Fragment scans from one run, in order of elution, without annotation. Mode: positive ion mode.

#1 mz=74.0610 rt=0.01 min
74.0610 <1000>, 72.0818 <178>, 65.6386 <17>, 58.0299 <29>, 57.0583 <15>, 57.0346 <36>, 56.0506 <204>, 55.0554 <68>

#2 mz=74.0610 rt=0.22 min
74.0611 <1000>, 72.0817 <154>, 66.5310 <19>, 58.0298 <31>, 57.0708 <27>, 57.0345 <22>, 56.0506 <177>, 55.0553 <43>, 53.1411 <18>

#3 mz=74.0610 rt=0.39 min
74.0610 <1000>, 72.0819 <190>, 57.0584 <26>, 57.0345 <34>, 56.0505 <169>, 55.0553 <98>

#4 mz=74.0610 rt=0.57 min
74.0610 <1000>, 72.0817 <178>, 58.0298 <21>, 57.0709 <25>, 57.0583 <25>, 57.0458 <20>, 57.0344 <33>, 56.7538 <16>, 56.0505 <199>, 55.0554 <77>

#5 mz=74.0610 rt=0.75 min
74.0610 <1000>, 72.1953 <22>, 72.0818 <198>, 58.0298 <31>, 57.2527 <18>, 57.0709 <43>, 57.0345 <43>, 56.0505 <132>, 55.5961 <17>, 55.0552 <40>

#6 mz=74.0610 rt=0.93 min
74.0610 <1000>, 72.0817 <214>, 58.1027 <21>, 58.0297 <29>, 57.0708 <43>, 57.0582 <21>, 57.0456 <22>, 57.0426 <20>, 57.0344 <25>, 56.3938 <19>, 56.0506 <193>, 55.0552 <143>

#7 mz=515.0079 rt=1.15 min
268.9991 <176>, 268.9164 <38>, 187.9994 <36>, 186.9961 <1000>, 104.9930 <729>

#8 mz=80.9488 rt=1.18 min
80.9488 <1000>, 77.0091 <25>, 71.0301 <228>, 62.0246 <22>, 58.9989 <45>

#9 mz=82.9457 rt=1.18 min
82.9458 <1000>, 80.9488 <522>, 71.0301 <261>, 60.9727 <48>, 60.0226 <49>, 59.9991 <39>, 58.9988 <48>, 56.0505 <119>

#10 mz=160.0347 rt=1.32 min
160.0348 <1000>, 158.0922 <15>, 142.0362 <13>, 137.0302 <74>, 120.0204 <20>, 119.0195 <388>, 101.0091 <56>

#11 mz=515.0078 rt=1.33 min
268.9990 <174>, 187.9995 <57>, 187.9740 <31>, 186.9960 <1000>, 104.9930 <750>

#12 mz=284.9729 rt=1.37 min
263.0288 <289>, 262.0324 <427>, 261.0311 <1000>, 245.0184 <68>, 244.0221 <97>, 243.0204 <234>, 120.9664 <51>, 104.1074 <52>

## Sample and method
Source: Homo sapiens
Instrument: Q Exactive
Study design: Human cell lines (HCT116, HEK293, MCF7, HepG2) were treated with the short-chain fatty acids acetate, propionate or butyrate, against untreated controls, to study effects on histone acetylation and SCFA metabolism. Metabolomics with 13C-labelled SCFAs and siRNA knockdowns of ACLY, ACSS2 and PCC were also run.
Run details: material: cultured cells
Project: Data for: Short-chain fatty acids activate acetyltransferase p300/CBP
